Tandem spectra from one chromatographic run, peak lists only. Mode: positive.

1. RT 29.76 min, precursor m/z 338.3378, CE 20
TALL [30-100%]: m/z 338.342

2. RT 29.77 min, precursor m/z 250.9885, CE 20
TALL [30-100%]: m/z 196.966 223.978 241.986 250.988

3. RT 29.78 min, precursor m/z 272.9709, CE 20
TALL [30-100%]: m/z 237.186

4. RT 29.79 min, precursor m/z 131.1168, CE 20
TALL [30-100%]: m/z 73.065 86.097

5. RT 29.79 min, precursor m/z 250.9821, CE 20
TALL [30-100%]: m/z 196.966 223.976 241.988

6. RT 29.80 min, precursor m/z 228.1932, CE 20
TALL [30-100%]: m/z 67.054 81.071 83.086 95.086 109.101

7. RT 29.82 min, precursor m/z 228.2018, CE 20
TALL [30-100%]: m/z 67.055 81.070 83.086 95.086 109.101

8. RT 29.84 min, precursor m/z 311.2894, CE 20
TALL [30-100%]: m/z 91.053

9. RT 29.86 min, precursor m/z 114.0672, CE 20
TALL [30-100%]: m/z 114.065

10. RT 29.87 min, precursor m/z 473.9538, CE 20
TALL [30-100%]: m/z 473.957

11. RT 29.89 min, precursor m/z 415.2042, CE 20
TALL [30-100%]: m/z 119.086

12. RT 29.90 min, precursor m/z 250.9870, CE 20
TALL [30-100%]: m/z 196.966 223.976 241.987 250.988

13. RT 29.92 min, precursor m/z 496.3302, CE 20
TALL [30-100%]: m/z 104.106 184.074

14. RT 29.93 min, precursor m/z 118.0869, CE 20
TALL [30-100%]: m/z 72.081

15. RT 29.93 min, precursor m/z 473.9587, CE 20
TALL [30-100%]: m/z 473.955

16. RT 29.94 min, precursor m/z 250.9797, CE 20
TALL [30-100%]: m/z 196.965 223.976 241.987

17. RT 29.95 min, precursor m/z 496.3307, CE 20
TALL [30-100%]: m/z 104.107 184.073

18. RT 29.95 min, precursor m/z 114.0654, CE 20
TALL [30-100%]: m/z 114.067

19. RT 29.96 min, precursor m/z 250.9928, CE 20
TALL [30-100%]: m/z 196.966 223.977 241.987

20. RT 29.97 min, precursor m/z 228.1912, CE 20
TALL [30-100%]: m/z 67.054 69.070 81.070 95.085 109.101

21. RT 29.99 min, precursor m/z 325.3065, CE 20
TALL [30-100%]: m/z 311.297

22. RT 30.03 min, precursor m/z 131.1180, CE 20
TALL [30-100%]: m/z 73.065 86.096

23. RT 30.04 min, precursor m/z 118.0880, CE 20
TALL [30-100%]: m/z 72.080

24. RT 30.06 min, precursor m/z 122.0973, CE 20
TALL [30-100%]: m/z 122.096

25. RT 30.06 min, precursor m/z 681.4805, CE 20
TALL [30-100%]: m/z 663.453 664.454
MEDIUM [5-30%]: m/z 607.391

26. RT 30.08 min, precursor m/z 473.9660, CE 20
TALL [30-100%]: m/z 464.956

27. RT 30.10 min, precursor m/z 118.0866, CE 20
TALL [30-100%]: m/z 72.081

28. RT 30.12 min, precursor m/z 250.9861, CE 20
TALL [30-100%]: m/z 196.966 223.977 241.986 250.987

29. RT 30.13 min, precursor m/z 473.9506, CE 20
TALL [30-100%]: m/z 464.956

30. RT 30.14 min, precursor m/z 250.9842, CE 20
TALL [30-100%]: m/z 196.965 223.975 241.990

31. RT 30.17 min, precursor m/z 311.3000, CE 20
TALL [30-100%]: m/z 91.054 149.021 297.280

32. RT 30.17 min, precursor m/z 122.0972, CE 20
TALL [30-100%]: m/z 122.097

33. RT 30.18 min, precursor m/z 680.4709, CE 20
TALL [30-100%]: m/z 663.454 664.457
MEDIUM [5-30%]: m/z 607.390 608.398 665.460

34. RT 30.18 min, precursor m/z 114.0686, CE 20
TALL [30-100%]: m/z 114.066

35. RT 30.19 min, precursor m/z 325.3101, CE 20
TALL [30-100%]: m/z 311.295

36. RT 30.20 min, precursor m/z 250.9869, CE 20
TALL [30-100%]: m/z 196.965 223.975 241.987 250.985

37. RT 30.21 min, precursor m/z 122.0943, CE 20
TALL [30-100%]: m/z 122.097

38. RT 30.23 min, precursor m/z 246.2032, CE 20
TALL [30-100%]: m/z 246.205

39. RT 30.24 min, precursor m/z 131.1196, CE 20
TALL [30-100%]: m/z 86.096 89.071

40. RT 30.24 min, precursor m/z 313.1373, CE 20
TALL [30-100%]: m/z 91.055 95.085 149.024 297.279

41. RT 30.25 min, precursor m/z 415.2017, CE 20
TALL [30-100%]: m/z 119.085

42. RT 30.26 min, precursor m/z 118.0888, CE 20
TALL [30-100%]: m/z 72.081

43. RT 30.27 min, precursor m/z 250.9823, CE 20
TALL [30-100%]: m/z 196.966 223.976 241.987

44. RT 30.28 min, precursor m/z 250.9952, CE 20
TALL [30-100%]: m/z 196.967 223.978 241.987

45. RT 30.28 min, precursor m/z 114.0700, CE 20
TALL [30-100%]: m/z 70.065 114.067

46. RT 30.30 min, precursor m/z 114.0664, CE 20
TALL [30-100%]: m/z 114.066

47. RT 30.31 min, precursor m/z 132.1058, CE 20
TALL [30-100%]: m/z 73.065 86.097

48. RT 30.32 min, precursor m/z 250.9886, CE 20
TALL [30-100%]: m/z 196.966 223.976 241.986 250.986

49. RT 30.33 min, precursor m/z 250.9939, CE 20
TALL [30-100%]: m/z 196.966 223.977 241.987

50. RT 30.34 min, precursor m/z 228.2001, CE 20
TALL [30-100%]: m/z 67.054 81.070 95.086 109.102

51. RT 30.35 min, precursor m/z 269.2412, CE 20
TALL [30-100%]: m/z 223.976 241.986 250.988
MEDIUM [5-30%]: m/z 251.985

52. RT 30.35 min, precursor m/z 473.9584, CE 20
TALL [30-100%]: m/z 464.954

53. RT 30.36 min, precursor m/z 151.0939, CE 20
TALL [30-100%]: m/z 150.092

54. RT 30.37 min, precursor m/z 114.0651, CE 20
TALL [30-100%]: m/z 114.067

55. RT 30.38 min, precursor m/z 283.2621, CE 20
TALL [30-100%]: m/z 223.976 265.002

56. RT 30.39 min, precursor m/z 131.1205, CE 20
TALL [30-100%]: m/z 86.096

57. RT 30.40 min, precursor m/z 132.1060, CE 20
TALL [30-100%]: m/z 86.096

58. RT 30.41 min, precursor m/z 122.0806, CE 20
TALL [30-100%]: m/z 122.097

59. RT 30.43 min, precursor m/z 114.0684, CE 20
TALL [30-100%]: m/z 114.066

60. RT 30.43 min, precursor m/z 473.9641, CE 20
TALL [30-100%]: m/z 473.955

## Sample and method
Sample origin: Homo sapiens
Acquired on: Bruker Impact II QqTOF
Material: serum
Clinical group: compensated NAFLD-related cirrhosis
Method: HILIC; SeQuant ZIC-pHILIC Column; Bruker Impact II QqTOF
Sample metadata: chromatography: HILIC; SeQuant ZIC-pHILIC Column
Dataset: Cirrhosis-related metabolomics study
Repository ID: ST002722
